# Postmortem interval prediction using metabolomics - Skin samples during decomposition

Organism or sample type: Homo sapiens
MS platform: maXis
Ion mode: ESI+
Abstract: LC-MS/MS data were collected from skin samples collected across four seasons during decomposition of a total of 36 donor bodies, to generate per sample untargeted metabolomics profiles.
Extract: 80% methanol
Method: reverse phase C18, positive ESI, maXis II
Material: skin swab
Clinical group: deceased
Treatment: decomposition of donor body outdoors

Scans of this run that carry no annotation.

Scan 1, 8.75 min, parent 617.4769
131.1037 54, 251.1322 83, 261.2288 62, 283.2137 54, 323.2916 60, 329.2410 54, 334.2243 145, 335.1660 60, 335.2207 148, 614.4535 76, 615.3947 69, 615.4559 293, 615.5088 171, 617.4708 1000

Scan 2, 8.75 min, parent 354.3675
88.1018 395, 131.0750 313, 212.2074 195, 240.2264 303, 255.2056 103, 284.2826 303, 285.2946 222, 311.1890 189, 313.3215 65, 338.3489 243, 352.2242 346, 352.3523 1000

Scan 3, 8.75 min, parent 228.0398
210.1711 202, 211.1861 78, 228.0359 1000

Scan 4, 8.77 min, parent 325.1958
135.1092 54, 206.1528 41, 249.1881 60, 256.2473 153, 265.1380 63, 265.1814 16, 277.1897 75, 306.2425 37, 325.1931 1000

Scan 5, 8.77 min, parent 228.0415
169.1212 153, 173.1086 194, 193.1493 175, 209.1211 48, 211.0936 271, 228.0443 1000

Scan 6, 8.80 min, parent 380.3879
113.0947 687, 125.1360 663, 149.1282 735, 163.0882 554, 163.1248 1000, 179.1620 711, 189.1388 590, 198.1568 651, 207.0880 602, 223.1489 614, 268.2957 952, 364.2568 590, 378.3305 651, 378.3640 747

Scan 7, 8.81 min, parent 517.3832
210.1027 76, 233.1099 617, 234.1234 123, 235.1030 85, 235.2137 113, 237.1824 105, 240.1938 99, 244.1196 76, 265.1796 116, 280.1498 116, 364.3517 102, 472.3781 82, 503.2358 77, 517.3778 1000

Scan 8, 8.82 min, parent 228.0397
127.0718 180, 158.1599 165, 191.1446 110, 199.0986 143, 200.1838 121, 228.0427 1000

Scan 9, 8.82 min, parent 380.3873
111.1161 141, 168.1278 144, 170.1582 155, 183.1396 127, 184.1607 94, 264.1093 97, 270.1810 130, 283.2884 130, 296.0947 144, 310.2997 144, 362.3201 108, 378.1539 177, 378.3780 91, 380.3869 1000

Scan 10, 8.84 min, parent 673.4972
109.0947 78, 110.1026 71, 250.1248 70, 339.2854 80, 378.1784 71, 391.2161 77, 391.3031 85, 392.2853 98, 393.3367 67, 417.1909 65, 417.2715 77, 671.4587 181, 671.5695 113, 673.4934 1000

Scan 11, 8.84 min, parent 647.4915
135.0825 66, 192.2148 67, 229.0941 71, 233.1930 66, 332.2248 66, 337.1061 221, 391.2480 81, 615.4534 66, 644.5200 104, 644.5660 80, 645.4372 82, 645.4808 291, 645.5366 121, 647.4830 1000

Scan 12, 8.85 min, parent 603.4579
195.1403 233, 236.1139 230, 265.2078 285, 277.2119 532, 279.2717 247, 295.2260 555, 315.0910 224, 321.2844 235, 589.4556 250, 601.3502 346, 601.4303 628, 601.4611 314, 601.5922 256, 603.4581 1000

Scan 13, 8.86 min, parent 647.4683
109.1076 248, 245.1236 248, 255.2230 307, 279.2262 322, 283.2519 270, 290.2321 259, 335.2049 326, 337.0971 885, 382.2617 270, 403.3574 263, 631.5259 307, 644.5516 452, 645.5052 1000, 645.5615 537

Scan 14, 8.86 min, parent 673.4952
95.0500 91, 192.0647 82, 204.0990 87, 351.2448 80, 391.2480 151, 392.2809 140, 393.2704 108, 411.2828 90, 603.4105 89, 617.5301 90, 653.4799 92, 670.4711 84, 671.4486 154, 673.5044 1000

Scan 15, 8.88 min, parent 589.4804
175.1193 236, 277.2148 186, 279.2299 336, 288.1646 169, 293.2090 208, 295.2112 227, 306.2072 191, 307.1965 227, 308.2174 315, 586.4377 169, 587.3881 218, 587.4346 418, 587.4980 295, 589.4716 1000

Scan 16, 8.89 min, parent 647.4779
178.1249 51, 233.1778 55, 277.1909 49, 320.2260 57, 337.1028 171, 339.2308 48, 364.3189 77, 379.2793 49, 473.4224 58, 629.4771 74, 644.5086 57, 645.4485 135, 645.6034 53, 647.4826 1000

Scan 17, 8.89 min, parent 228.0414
227.1561 178, 228.0373 1000, 228.1022 101, 228.2261 91

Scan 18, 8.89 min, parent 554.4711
88.1147 230, 170.1186 204, 240.1917 786, 296.2520 193, 297.2174 288, 298.1953 262, 298.2341 272, 298.2760 304, 301.1699 201, 316.2115 196, 316.2432 344, 503.3880 190, 534.4194 291, 554.4777 1000

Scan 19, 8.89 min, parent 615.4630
109.0974 157, 119.0577 151, 227.1585 254, 260.2074 151, 275.1590 153, 277.2099 260, 321.2788 216, 332.1328 140, 335.1965 146, 335.2589 596, 336.2586 227, 530.4332 144, 613.4990 159, 615.4617 1000

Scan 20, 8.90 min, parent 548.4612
161.1307 136, 187.1068 138, 248.2318 146, 261.1438 203, 264.1857 175, 265.2270 142, 268.2127 140, 337.0936 210, 429.3242 146, 529.3923 153, 545.4106 573, 546.3811 525, 546.4496 939, 548.4614 1000

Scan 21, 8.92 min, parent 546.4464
218.1866 76, 261.1186 90, 261.2155 67, 264.0318 103, 264.1906 277, 277.2064 94, 278.2179 65, 294.2028 68, 295.1863 63, 435.2527 73, 435.3264 121, 528.4261 71, 544.4406 154, 546.4424 1000

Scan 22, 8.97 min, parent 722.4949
327.0728 193, 383.1373 222, 439.2034 164, 440.2016 145, 495.2678 299, 496.2650 83, 551.3292 357, 552.3239 82, 607.3785 198, 663.4510 1000, 664.4526 435, 665.4622 208, 685.4406 276, 719.5936 91

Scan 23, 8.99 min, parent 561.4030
159.1213 169, 219.1871 191, 232.1362 218, 277.2184 1000, 278.2193 414, 279.2054 172, 279.2330 818, 295.2128 185, 505.3397 191, 514.3710 177, 544.4911 264, 558.4710 215, 559.4261 213, 559.5294 210

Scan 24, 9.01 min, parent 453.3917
95.0859 245, 161.1321 367, 179.1241 253, 179.1464 718, 197.1589 633, 215.1313 224, 215.1677 706, 229.1626 253, 296.2375 265, 435.3630 314, 451.3026 326, 451.3666 375, 451.4012 404, 453.3865 1000

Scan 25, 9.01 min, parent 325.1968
93.0649 77, 95.0836 113, 124.0808 66, 135.1127 247, 153.1268 128, 163.1419 95, 175.1402 113, 189.1500 102, 229.1606 139, 247.2366 210, 249.1721 88, 269.0899 117, 269.7613 137, 325.1963 1000

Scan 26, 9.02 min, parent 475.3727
93.0626 163, 194.1491 160, 201.1390 155, 208.1719 248, 251.0475 157, 252.0541 172, 305.2050 143, 309.1115 160, 335.1323 187, 419.1921 292, 459.4062 201, 472.3935 192, 473.4482 181, 475.3690 1000

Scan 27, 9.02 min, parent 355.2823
97.0982 792, 109.0985 958, 154.1349 181, 155.0989 333, 157.1272 306, 185.1531 597, 239.2406 1000, 253.1789 653, 279.2105 403, 337.3210 347, 353.2489 389, 353.3511 694

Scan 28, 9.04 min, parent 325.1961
123.1116 67, 124.0774 42, 173.0892 55, 211.0723 56, 267.1451 57, 278.2031 42, 309.2784 36, 323.1855 44, 323.2679 50, 323.2941 55, 325.2003 1000

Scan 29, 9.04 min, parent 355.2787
88.1129 117, 98.0896 112, 241.0695 96, 297.1911 96, 319.1474 119, 335.3041 135, 336.2907 119, 353.3056 78, 353.3473 89, 355.2799 1000

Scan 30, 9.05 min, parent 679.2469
238.2152 225, 337.1080 290, 338.1121 298, 365.0805 434, 365.1308 1000, 366.1162 146, 394.2946 334, 675.5137 231, 676.4709 148, 676.5148 225, 677.4061 151, 677.4822 294, 677.5103 283, 677.5492 313

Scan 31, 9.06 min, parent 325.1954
226.0292 32, 279.2423 122, 284.2661 62, 284.2949 51, 291.1889 81, 307.2489 104, 323.2168 60, 323.2837 69, 325.1961 1000

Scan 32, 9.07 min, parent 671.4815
170.1203 67, 227.1295 75, 333.2065 120, 334.2104 120, 341.2672 89, 376.2321 66, 394.2400 65, 482.3895 76, 668.5110 115, 669.4481 171, 669.4916 311, 669.5444 161, 669.6005 123, 671.4813 1000

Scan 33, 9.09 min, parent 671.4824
143.0851 524, 179.0280 490, 189.1090 428, 267.1493 564, 282.2034 510, 293.2740 476, 309.2858 510, 365.1409 510, 392.2181 449, 641.5110 449, 668.4986 708, 668.5406 572, 669.4601 1000, 669.5355 919

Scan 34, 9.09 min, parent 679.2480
176.1296 100, 279.2252 98, 337.0936 411, 338.1032 220, 365.0573 130, 365.1291 1000, 366.1179 128, 379.3627 104, 401.1776 102, 664.4568 107, 675.5139 112, 676.5709 163, 677.5156 168, 677.5493 108

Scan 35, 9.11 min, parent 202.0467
201.0685 150, 201.2482 47, 202.0068 197, 202.0468 1000

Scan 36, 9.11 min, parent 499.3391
128.0521 92, 175.1255 100, 215.0995 104, 234.1796 73, 236.1940 73, 238.1446 122, 245.1652 71, 267.2783 106, 352.3450 112, 384.3526 98, 447.2997 102, 459.2675 92, 497.3714 88, 499.3327 1000

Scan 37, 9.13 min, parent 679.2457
95.0836 100, 153.1214 104, 293.2072 112, 337.0995 842, 365.1298 1000, 366.1033 116, 366.1325 268, 367.1301 107, 393.2074 125, 398.2585 101, 676.4819 113, 676.5304 135, 677.4572 108, 677.5245 228

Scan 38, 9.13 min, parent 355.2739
100.0677 434, 200.1946 602, 222.0461 349, 277.1098 831, 284.0717 337, 284.2832 518, 310.3028 434, 353.2613 868, 353.3385 386, 353.3687 1000

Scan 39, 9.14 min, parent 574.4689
163.0725 125, 215.1110 136, 263.2331 125, 277.2144 181, 290.2086 146, 292.2184 121, 293.2166 190, 294.1518 129, 337.1074 166, 539.4562 121, 556.4581 264, 556.4943 129, 557.4785 215, 574.4704 1000

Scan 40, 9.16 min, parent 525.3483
161.1240 588, 163.1271 588, 211.1152 520, 212.1838 559, 223.1302 490, 242.2200 1000, 243.1502 618, 257.1754 676, 268.2574 539, 292.2641 549, 295.1978 520, 296.2284 569, 523.3968 784, 523.5099 578

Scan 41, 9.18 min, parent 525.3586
95.0866 1000, 193.1235 974, 224.1907 774, 269.2272 627, 272.1148 654, 300.1876 667, 356.4104 640, 364.2314 627, 412.2990 774, 435.3223 667, 467.0584 680, 509.4227 894, 522.4493 694, 522.5810 987

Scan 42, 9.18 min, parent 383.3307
98.0436 126, 135.1100 145, 148.0704 156, 194.0720 208, 207.1938 208, 247.2330 204, 301.2939 193, 312.2216 126, 312.3150 424, 313.3330 171, 340.2844 130, 345.1900 145, 381.1294 257, 383.3278 1000

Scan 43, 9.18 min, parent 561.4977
193.1249 123, 237.2242 106, 261.2231 147, 262.1555 120, 277.1148 123, 279.1523 140, 279.2293 1000, 280.1862 149, 280.2334 334, 281.2406 326, 362.3143 107, 558.4460 193, 559.3370 127, 559.4256 135

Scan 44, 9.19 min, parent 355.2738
88.0636 144, 95.0920 29, 118.0876 125, 176.1318 43, 257.2325 134, 312.3244 91, 336.3226 106, 338.2441 106, 353.1961 89, 353.2419 96, 353.3282 149, 355.2779 1000

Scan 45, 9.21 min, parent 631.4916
130.9283 36, 143.0774 41, 146.0647 44, 252.2180 41, 279.2280 53, 319.2254 66, 347.2386 50, 348.2480 37, 350.2886 69, 628.5659 47, 629.4751 96, 629.4944 109, 629.5750 41, 631.4897 1000

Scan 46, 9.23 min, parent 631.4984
139.0705 383, 181.1175 463, 209.1594 630, 259.0186 395, 267.1577 420, 295.1963 389, 335.2312 753, 349.2026 408, 435.3411 408, 459.3834 389, 485.3643 420, 628.5103 469, 629.4125 525, 629.4672 1000

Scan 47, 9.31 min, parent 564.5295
149.1295 113, 247.2418 113, 265.2593 147, 279.2387 84, 280.2394 77, 282.2750 377, 283.2753 107, 546.5156 655, 547.4529 92, 547.4855 89, 561.4503 121, 561.4911 100, 562.4667 135, 564.5281 1000

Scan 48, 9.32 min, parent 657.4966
180.1302 77, 251.1642 76, 275.1572 64, 308.2313 78, 319.2157 71, 327.2030 64, 343.2220 78, 346.2498 71, 358.2604 62, 379.2568 95, 396.3081 83, 596.9252 68, 614.4686 63, 655.4849 1000

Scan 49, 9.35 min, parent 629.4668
135.1203 73, 149.1188 61, 276.2414 55, 277.2263 75, 311.2672 88, 317.1595 60, 317.2016 74, 351.2447 79, 351.3313 55, 370.9433 54, 615.4955 312, 627.3943 66, 627.4833 91, 629.4673 1000

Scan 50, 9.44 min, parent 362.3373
105.0332 886, 163.0556 200, 163.0790 1000, 177.1180 190, 243.0941 343, 248.1909 262, 345.3267 190, 360.2190 109, 360.7650 86

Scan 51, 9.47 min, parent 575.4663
173.1146 31, 177.1187 26, 195.1385 64, 265.2518 58, 277.2108 70, 295.2346 34, 319.2220 209, 320.2317 28, 337.1011 41, 337.2815 39, 365.1301 28, 405.3657 35, 573.4569 67, 575.4633 1000

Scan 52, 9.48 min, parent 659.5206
284.1598 148, 287.2495 138, 326.2230 142, 338.1100 121, 338.3359 129, 341.2524 119, 365.1277 117, 377.2573 220, 580.4278 114, 588.3314 133, 621.4266 129, 626.4504 119, 656.5308 201, 657.5051 1000

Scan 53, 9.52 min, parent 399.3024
337.0649 591, 397.3933 1000

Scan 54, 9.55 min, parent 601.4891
198.1841 225, 227.2032 293, 276.2463 243, 301.1807 228, 317.2063 290, 319.2230 1000, 320.2275 243, 325.2840 257, 344.3066 221, 365.1373 598, 393.2723 261, 559.4265 217, 599.4117 348, 599.4645 619

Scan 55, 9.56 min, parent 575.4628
133.0982 103, 228.0369 116, 261.1104 148, 293.2063 396, 297.2030 119, 319.2094 152, 337.1201 103, 365.1275 103, 366.1377 109, 430.3976 100, 533.0120 103, 573.4157 198, 573.4757 114, 575.4587 1000

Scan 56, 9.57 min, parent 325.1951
136.9771 88, 168.9993 126, 203.8710 133, 307.2610 81, 323.1423 68, 325.1920 1000

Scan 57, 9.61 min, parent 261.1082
202.1291 28, 205.1383 47, 242.1796 69, 261.1059 1000

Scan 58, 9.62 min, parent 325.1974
310.1606 95, 325.1949 1000

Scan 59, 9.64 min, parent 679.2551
141.0952 54, 195.0928 56, 229.1242 47, 283.2567 158, 285.2620 51, 337.1043 525, 338.1076 87, 365.0523 76, 365.1357 1000, 366.1104 86, 366.1393 140, 676.5363 108, 676.6104 122, 677.6211 104

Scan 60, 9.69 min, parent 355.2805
97.0652 166, 110.0785 38, 167.9107 228, 183.1455 109, 197.0586 166, 222.0607 112, 353.2643 141, 353.3569 122, 355.2778 1000
